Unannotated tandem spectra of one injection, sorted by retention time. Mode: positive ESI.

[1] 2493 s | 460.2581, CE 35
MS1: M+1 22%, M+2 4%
mz = { 145.0339, 203.0851, 247.0613, 249.1144, 290.7397, 334.9889, 337.1609, 351.1898, 378.9813, 396.2322, 397.0038, 425.0823, 442.4492, 443.1701 };
intensity = { 0.013, 0.046, 0.010, 0.020, 0.012, 0.011, 0.020, 0.011, 1.000, 0.014, 0.107, 0.068, 0.051, 0.294 };

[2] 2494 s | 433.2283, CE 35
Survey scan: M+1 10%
mz = { 186.9532, 229.0774, 258.2824, 270.9879, 286.8684, 295.0284, 316.8958, 321.2812, 325.1299, 343.2923, 356.0989, 357.2129, 370.9842, 377.3036, 387.1256, 391.1673, 396.9687, 415.2821, 416.1823, 417.4994, 418.2297, 423.6806 };
intensity = { 0.325, 0.635, 0.110, 0.188, 0.159, 0.223, 0.514, 0.101, 0.118, 0.230, 0.215, 0.442, 0.143, 0.094, 0.151, 0.135, 0.452, 1.000, 0.110, 0.127, 0.241, 0.216 };

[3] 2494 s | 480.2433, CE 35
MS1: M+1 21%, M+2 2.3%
mz = { 169.1187, 181.0328, 259.2331, 295.8956, 301.0986, 302.2108, 318.9978, 319.7996, 327.2987, 333.1754, 342.9936, 387.8315, 396.9873, 408.8731, 420.0764, 421.3788, 423.2977, 427.1526, 435.3783, 445.2572, 463.1105, 471.8918 };
intensity = { 0.026, 0.022, 0.029, 0.023, 0.133, 0.134, 0.085, 0.022, 0.027, 0.025, 0.063, 0.024, 0.022, 0.042, 0.032, 0.028, 0.100, 0.028, 0.033, 0.084, 1.000, 0.070 };

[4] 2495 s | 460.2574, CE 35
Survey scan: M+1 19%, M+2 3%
mz = { 145.0268, 203.0694, 246.9652, 248.9923, 336.9764, 350.9051, 378.9597, 396.1076, 396.9777, 425.1951, 442.7041, 443.3716 };
intensity = { 0.014, 0.047, 0.012, 0.021, 0.021, 0.010, 1.000, 0.019, 0.115, 0.031, 0.064, 0.158 };

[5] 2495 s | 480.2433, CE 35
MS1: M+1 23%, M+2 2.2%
mz = { 233.2231, 271.0631, 283.2584, 295.0336, 302.1684, 314.1813, 318.9872, 332.1757, 349.2968, 360.8234, 392.2805, 406.0984, 414.9614, 420.4167, 423.3128, 435.1604, 437.2929, 445.2372, 458.7749, 463.0983, 464.1647, 466.0960 };
intensity = { 0.022, 0.027, 0.019, 0.018, 0.058, 0.035, 0.049, 0.022, 0.041, 0.028, 0.029, 0.016, 0.050, 0.040, 0.115, 0.042, 0.034, 0.112, 0.017, 1.000, 0.043, 0.019 };

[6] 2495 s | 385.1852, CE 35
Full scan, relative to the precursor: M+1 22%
mz = { 136.9969, 163.0772, 205.0856, 223.0482, 296.0168 };
intensity = { 0.040, 0.013, 0.017, 1.000, 0.015 };

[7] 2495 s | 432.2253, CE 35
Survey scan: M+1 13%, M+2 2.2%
mz = { 212.9333, 214.1700, 229.1467, 241.2069, 247.1195, 256.1854, 271.0651, 317.0058, 343.1493, 350.6513, 369.1306, 375.3389, 379.6888, 388.0633, 389.4111, 391.3531, 392.2734, 397.0278, 398.0631, 405.0989, 406.1601, 415.1750 };
intensity = { 0.104, 0.135, 0.713, 0.119, 0.272, 0.215, 0.686, 0.692, 0.112, 0.150, 0.231, 0.226, 0.119, 0.284, 0.135, 0.135, 0.150, 0.428, 0.374, 0.405, 0.112, 1.000 };

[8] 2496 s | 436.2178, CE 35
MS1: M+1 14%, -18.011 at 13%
mz = { 231.1645, 249.1010, 254.8507, 255.9869, 256.8991, 258.7537, 284.2374, 285.1857, 286.1382, 286.9904, 294.9774, 295.8852, 296.9857, 303.3687, 315.1613, 383.1396, 390.9984, 391.9298, 400.2332, 401.1718, 418.7882, 419.4106 };
intensity = { 0.031, 0.119, 0.070, 0.049, 0.048, 0.023, 0.112, 0.033, 0.024, 0.071, 0.041, 0.091, 0.106, 0.023, 0.024, 0.039, 0.047, 0.069, 0.052, 0.072, 0.489, 1.000 };

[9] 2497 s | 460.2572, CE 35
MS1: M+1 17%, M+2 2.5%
mz = { 145.0309, 146.9716, 202.9381, 290.7258, 335.0580, 336.9641, 351.0673, 378.9704, 396.8626, 425.1137, 442.6744, 443.3595 };
intensity = { 0.015, 0.012, 0.046, 0.017, 0.010, 0.032, 0.012, 1.000, 0.115, 0.026, 0.073, 0.112 };

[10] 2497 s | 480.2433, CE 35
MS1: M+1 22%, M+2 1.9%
mz = { 168.9217, 271.0532, 301.1009, 302.0435, 319.1278, 333.2096, 343.2130, 381.2851, 391.3998, 406.0874, 415.2141, 420.3131, 423.2982, 427.3946, 435.1364, 445.1878, 450.3796, 463.1513, 464.0688, 466.0733, 467.0217, 471.8684 };
intensity = { 0.026, 0.061, 0.061, 0.027, 0.076, 0.024, 0.043, 0.036, 0.034, 0.020, 0.027, 0.126, 0.033, 0.027, 0.053, 0.164, 0.026, 1.000, 0.056, 0.021, 0.022, 0.054 };

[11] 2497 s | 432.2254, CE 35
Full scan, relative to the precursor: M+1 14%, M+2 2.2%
mz = { 139.1261, 184.8669, 199.0266, 201.7622, 211.0195, 229.0715, 235.0537, 240.1085, 247.1929, 256.1979, 271.0265, 288.0648, 317.1895, 325.9464, 343.4079, 354.9742, 373.3953, 380.1322, 387.0138, 401.1496, 405.7427, 415.0787 };
intensity = { 0.068, 0.083, 0.103, 0.069, 0.177, 0.144, 0.141, 0.078, 0.103, 0.372, 1.000, 0.099, 0.307, 0.153, 0.131, 0.083, 0.059, 0.195, 0.204, 0.115, 0.111, 0.961 };

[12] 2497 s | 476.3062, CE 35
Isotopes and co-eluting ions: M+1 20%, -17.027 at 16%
mz = { 385.2648, 459.2377 };
intensity = { 0.093, 1.000 };

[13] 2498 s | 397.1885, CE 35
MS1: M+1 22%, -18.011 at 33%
mz = { 173.1256, 213.0143, 219.1102, 231.0405, 235.1906, 238.2870, 256.9865, 261.2840, 309.1184, 327.2556, 336.0958, 350.9595, 353.3625, 354.4176, 355.1149, 366.2185, 367.1513, 378.2651, 379.2230, 379.9267, 382.1731, 388.3951 };
intensity = { 0.075, 0.154, 0.106, 0.068, 0.075, 0.063, 0.075, 0.064, 0.064, 0.153, 0.200, 0.196, 0.102, 0.147, 0.098, 0.071, 0.075, 0.156, 1.000, 0.121, 0.188, 0.229 };

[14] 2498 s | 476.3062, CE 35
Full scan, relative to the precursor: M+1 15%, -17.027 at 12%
mz = { 147.0262, 385.1285, 422.9218, 459.2014 };
intensity = { 0.011, 0.098, 0.011, 1.000 };

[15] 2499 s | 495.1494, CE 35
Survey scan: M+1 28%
mz = { 165.0998, 229.0484, 247.0637, 315.2018, 319.0455, 332.2042, 333.2175, 335.1973, 379.3523, 393.2204, 432.3835, 437.2916, 438.2460, 441.0950, 451.0554, 453.3662, 458.0110, 458.9977, 460.2897, 476.3308, 477.2580, 486.2244 };
intensity = { 0.036, 0.078, 0.430, 0.030, 0.031, 0.027, 0.058, 0.047, 0.019, 0.020, 0.018, 0.143, 0.023, 0.037, 0.081, 0.024, 0.021, 0.105, 0.019, 0.119, 1.000, 0.055 };

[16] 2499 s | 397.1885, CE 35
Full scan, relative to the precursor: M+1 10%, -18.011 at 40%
mz = { 148.1165, 148.8985, 185.0206, 188.8502, 204.9528, 235.0750, 249.1903, 272.0593, 293.1344, 301.2169, 305.2023, 311.3333, 339.2008, 343.1619, 353.2110, 354.3637, 355.2489, 361.7968, 370.2142, 374.3836, 379.1537, 388.0822 };
intensity = { 0.191, 0.158, 0.272, 0.172, 0.425, 0.207, 0.227, 0.249, 0.202, 0.223, 0.385, 0.332, 0.165, 0.158, 0.399, 0.177, 0.732, 0.407, 0.187, 0.218, 1.000, 0.328 };

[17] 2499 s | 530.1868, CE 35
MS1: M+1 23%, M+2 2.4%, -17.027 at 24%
mz = { 187.1035, 229.1624, 238.9727, 247.0684, 337.1298, 345.3104, 347.1503, 350.2224, 389.0011, 404.9500, 406.4404, 458.1183, 459.1004, 476.2687, 476.9285, 484.1826, 486.0729, 494.3834, 495.0369, 511.2850, 512.3519, 513.2952 };
intensity = { 0.027, 0.243, 0.024, 1.000, 0.023, 0.045, 0.018, 0.026, 0.022, 0.022, 0.026, 0.029, 0.048, 0.078, 0.289, 0.022, 0.017, 0.366, 0.132, 0.019, 0.172, 0.302 };

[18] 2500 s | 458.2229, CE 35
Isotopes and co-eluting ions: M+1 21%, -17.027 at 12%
mz = { 144.9113, 147.1194, 233.0759, 264.9641, 279.2156, 293.1751, 297.2243, 302.8972, 320.1158, 320.8917, 325.1199, 328.1130, 339.1274, 356.2737, 370.0768, 396.2689, 414.0866, 422.7437, 430.1626, 439.7644, 440.4056, 441.2307 };
intensity = { 0.052, 0.026, 0.038, 0.031, 0.146, 0.033, 0.024, 0.066, 0.120, 1.000, 0.284, 0.023, 0.835, 0.042, 0.035, 0.043, 0.033, 0.038, 0.027, 0.113, 0.312, 0.034 };

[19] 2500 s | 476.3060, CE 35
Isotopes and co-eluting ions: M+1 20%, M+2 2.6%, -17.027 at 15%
mz = { 385.1541, 459.1099 };
intensity = { 0.104, 1.000 };

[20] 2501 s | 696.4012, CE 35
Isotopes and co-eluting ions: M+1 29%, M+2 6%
mz = { 221.1048, 234.9164, 265.1135, 278.8984, 309.0773, 323.0220, 341.1579, 353.2169, 397.1666, 429.1176, 473.2298, 499.2449, 517.1394 };
intensity = { 0.013, 0.011, 0.025, 0.012, 0.034, 0.013, 0.012, 0.018, 0.011, 0.028, 0.029, 0.011, 1.000 };

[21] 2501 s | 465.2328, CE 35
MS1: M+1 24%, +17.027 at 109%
mz = { 139.0291, 177.0452, 275.1690, 285.1310, 287.1527, 301.0967, 303.1522, 315.2154, 323.1906, 327.1457, 345.2206, 369.2121, 393.2252, 407.3015, 411.2031, 429.0946, 435.3543, 447.1695 };
intensity = { 0.017, 0.013, 0.036, 0.025, 0.043, 0.039, 1.000, 0.018, 0.017, 0.068, 0.016, 0.063, 0.020, 0.016, 0.051, 0.122, 0.015, 0.175 };

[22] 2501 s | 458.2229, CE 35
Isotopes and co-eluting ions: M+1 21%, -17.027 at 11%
mz = { 144.9132, 148.9766, 162.8342, 265.0138, 279.1608, 293.2740, 296.2916, 302.8821, 319.3632, 320.3261, 320.9860, 325.1587, 329.3274, 338.2274, 338.9214, 383.1242, 414.0865, 422.4482, 439.4488, 440.2059, 441.0191, 448.6961 };
intensity = { 0.040, 0.043, 0.169, 0.048, 0.120, 0.039, 0.043, 0.072, 0.019, 0.229, 0.862, 0.237, 0.022, 0.124, 1.000, 0.019, 0.026, 0.061, 0.045, 0.191, 0.097, 0.031 };

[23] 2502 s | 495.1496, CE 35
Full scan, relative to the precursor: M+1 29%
mz = { 147.0948, 174.9613, 229.1165, 247.1195, 294.9552, 324.0459, 332.3141, 333.2198, 373.3564, 378.8583, 395.8984, 429.2530, 432.9482, 437.0811, 441.2568, 449.1360, 450.7230, 451.3878, 453.2761, 459.2059, 476.5612, 477.2601 };
intensity = { 0.018, 0.036, 0.102, 0.397, 0.043, 0.028, 0.017, 0.038, 0.030, 0.035, 0.037, 0.021, 0.048, 0.068, 0.039, 0.032, 0.024, 0.074, 0.024, 0.095, 0.235, 1.000 };

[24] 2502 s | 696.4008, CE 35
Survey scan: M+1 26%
mz = { 221.0265, 265.0452, 278.9728, 309.0920, 322.9363, 353.1610, 397.1107, 411.0736, 429.2766, 473.2436, 517.1766 };
intensity = { 0.015, 0.025, 0.010, 0.034, 0.015, 0.022, 0.014, 0.016, 0.031, 0.032, 1.000 };

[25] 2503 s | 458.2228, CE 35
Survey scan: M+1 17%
mz = { 145.0247, 159.0572, 162.8714, 177.0017, 200.9599, 265.0649, 279.2129, 284.9957, 302.3159, 302.9991, 320.6995, 325.1549, 338.2986, 338.9697, 355.8976, 370.8324, 400.2965, 414.2272, 422.2352, 423.1581, 440.4197, 441.4205 };
intensity = { 0.055, 0.030, 0.135, 0.018, 0.021, 0.069, 0.074, 0.028, 0.030, 0.061, 1.000, 0.127, 0.212, 0.815, 0.036, 0.019, 0.017, 0.018, 0.029, 0.024, 0.178, 0.020 };

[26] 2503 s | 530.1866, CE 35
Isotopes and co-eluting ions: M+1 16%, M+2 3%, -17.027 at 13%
mz = { 162.9967, 174.9259, 201.0450, 229.2415, 247.1594, 329.2618, 347.1910, 367.9578, 412.4722, 424.7129, 433.0034, 440.9146, 443.2160, 458.8894, 470.2227, 476.9423, 486.2042, 494.3893, 495.0538, 511.2137, 512.1861, 513.3604 };
intensity = { 0.028, 0.052, 0.032, 0.183, 1.000, 0.029, 0.027, 0.045, 0.024, 0.025, 0.065, 0.070, 0.036, 0.083, 0.032, 0.349, 0.025, 0.378, 0.208, 0.059, 0.227, 0.498 };

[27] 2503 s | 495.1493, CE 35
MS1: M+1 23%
mz = { 165.0503, 174.9837, 229.2195, 247.1510, 286.9761, 297.2433, 333.2385, 335.2205, 341.1373, 347.2476, 383.0581, 400.9974, 433.2365, 434.2122, 437.3394, 441.3509, 451.4007, 459.0458, 459.9394, 475.5042, 477.1647, 486.1595 };
intensity = { 0.038, 0.037, 0.028, 0.270, 0.021, 0.022, 0.022, 0.023, 0.015, 0.024, 0.019, 0.019, 0.018, 0.015, 0.050, 0.023, 0.102, 0.064, 0.016, 0.018, 1.000, 0.028 };

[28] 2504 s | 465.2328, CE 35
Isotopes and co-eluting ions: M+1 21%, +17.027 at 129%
mz = { 138.9812, 177.0492, 275.1108, 285.1663, 287.1446, 301.1106, 303.0421, 315.1624, 327.1557, 339.1494, 345.1771, 369.1478, 393.2101, 411.0966, 429.0431, 447.1206 };
intensity = { 0.018, 0.012, 0.033, 0.022, 0.047, 0.029, 1.000, 0.018, 0.062, 0.015, 0.016, 0.058, 0.010, 0.040, 0.093, 0.169 };

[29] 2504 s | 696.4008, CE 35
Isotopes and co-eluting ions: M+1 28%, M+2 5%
mz = { 221.0894, 265.0399, 278.8373, 309.0838, 322.8727, 353.0914, 410.9996, 429.2139, 473.1685, 498.9637, 517.1768 };
intensity = { 0.011, 0.015, 0.010, 0.026, 0.014, 0.024, 0.010, 0.025, 0.022, 0.011, 1.000 };

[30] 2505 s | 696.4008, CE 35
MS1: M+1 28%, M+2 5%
mz = { 220.9920, 264.9746, 309.1112, 322.9005, 353.0782, 367.0482, 385.3070, 397.1227, 410.9534, 429.2318, 473.1661, 517.1920, 518.1834 };
intensity = { 0.011, 0.021, 0.019, 0.012, 0.019, 0.010, 0.011, 0.013, 0.012, 0.021, 0.023, 1.000, 0.049 };

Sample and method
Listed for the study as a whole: Petroselinum crispum, blank sample
Mass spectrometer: LTQ-FT (Thermo Fisher Scientific)
This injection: cultivar: Paramount; tissue: shoot; treatment: greenhouse grown, 34S labeled; organism: Petroselinum crispum
Dataset: LC-MS analysis of parsley
Accession: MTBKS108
